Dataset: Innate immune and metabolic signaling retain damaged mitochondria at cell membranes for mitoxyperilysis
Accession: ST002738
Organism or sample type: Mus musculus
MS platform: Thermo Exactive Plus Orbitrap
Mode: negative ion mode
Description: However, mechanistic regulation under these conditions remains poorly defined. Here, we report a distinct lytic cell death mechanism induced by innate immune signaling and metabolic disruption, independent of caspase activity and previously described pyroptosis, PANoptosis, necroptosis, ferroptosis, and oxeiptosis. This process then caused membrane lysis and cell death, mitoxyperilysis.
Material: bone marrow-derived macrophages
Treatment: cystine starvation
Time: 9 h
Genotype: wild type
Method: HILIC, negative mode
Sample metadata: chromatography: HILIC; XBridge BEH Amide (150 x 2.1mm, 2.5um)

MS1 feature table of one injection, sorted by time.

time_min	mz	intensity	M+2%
11.38	194.9058	9.4e4	-
11.38	484.2835	6.7e4	-
11.38	191.0536	5.3e4	-
11.38	317.0658	5.1e4	-
11.38	461.2074	5.0e4	-
11.38	191.0404	3.6e4	-
11.42	238.0754	6.8e5	-
11.42	148.0439	3.8e5	-
11.42	142.0510	3.0e5	-
11.42	334.2518	2.2e5	-
11.42	336.2488	6.6e4	-
11.42	96.9601	6.1e4	-
11.42	607.2887	6.0e4	-
11.42	226.0309	5.3e4	-
11.46	286.0711	7.1e5	25
11.46	516.3220	3.8e5	-
11.46	265.0575	1.3e5	-
11.46	200.0386	8.0e4	-
11.46	252.9414	5.9e4	-
11.46	310.1155	4.9e4	-
11.46	445.2126	4.8e4	-
11.46	455.2507	3.3e4	-
11.50	392.1826	3.2e5	-
11.50	595.2890	2.4e5	-
11.50	330.9187	1.3e5	-
11.50	312.9080	9.3e4	-
11.50	494.2520	6.9e4	-
11.50	197.9579	6.6e4	-
11.50	428.1593	5.5e4	-
11.50	276.9313	5.0e4	-
11.50	490.1759	4.8e4	-
11.50	163.8404	3.6e4	-
11.50	232.9245	3.2e4	-
11.54	449.1734	1.0e5	-
11.58	452.2781	4.6e5	-
11.58	571.2893	1.5e5	-
11.58	325.1291	8.8e4	-
11.58	332.9158	4.6e4	-
11.62	198.9543	3.3e5	-
11.62	258.9207	9.7e4	-
11.62	348.1563	9.6e4	-
11.62	625.3376	7.5e4	-
11.62	378.1491	6.5e4	-
11.62	384.1331	4.0e4	-
11.62	145.0619	3.8e4	-
11.62	314.9050	3.5e4	-
11.67	415.1502	4.0e5	32
11.67	135.0504	1.8e5	-
11.67	569.2734	1.2e5	-
11.67	300.1563	6.6e4	-
11.67	336.2674	5.6e4	-
11.67	351.1021	5.3e4	-
11.67	510.3194	3.1e4	-
11.71	262.1132	1.8e5	-
11.71	264.1103	1.2e5	-
11.71	496.2676	1.1e5	-
11.71	682.3120	4.9e4	-
11.71	254.9385	3.1e4	-
11.75	172.0404	7.2e4	-
11.75	265.0320	4.4e4	-
11.75	573.2714	3.6e4	-
11.75	146.0459	3.6e4	-
11.79	383.0125	1.7e5	-
11.79	585.3047	1.7e5	-
11.79	297.0676	1.1e5	-
11.79	135.0145	5.6e4	-
11.79	199.9539	4.5e4	-
11.79	320.0654	3.7e4	-
11.79	253.2171	3.5e4	-
11.79	79.3670	3.5e4	-
11.83	170.0239	3.0e5	-
11.83	314.1718	2.5e5	-
11.83	176.0387	1.9e5	-
11.83	172.0210	1.2e5	-
11.83	167.8366	1.1e5	-
11.83	447.1915	9.1e4	-
11.83	347.1167	9.0e4	-
11.83	356.2552	8.7e4	-
11.83	140.0354	8.3e4	-
11.83	762.5329	8.1e4	-
11.83	385.0095	7.5e4	-
11.83	382.0163	5.3e4	-
11.83	208.8451	3.6e4	-
11.83	357.0162	3.4e4	-
11.83	173.1185	3.3e4	-
11.87	583.3253	6.0e5	-
11.87	306.0576	2.2e5	-
11.87	303.0832	6.4e4	-
11.87	114.3006	4.4e4	-
11.87	378.1161	4.4e4	-
11.87	169.0619	3.9e4	-
11.87	120.0124	3.8e4	-
11.87	65.0310	3.5e4	-
11.87	292.1225	3.5e4	-
11.87	279.0886	3.5e4	-
11.91	571.2891	8.2e5	-
11.91	454.1110	7.8e5	10
11.91	208.9346	2.1e5	-
11.91	330.1669	2.0e5	-
11.91	495.1170	7.2e4	-
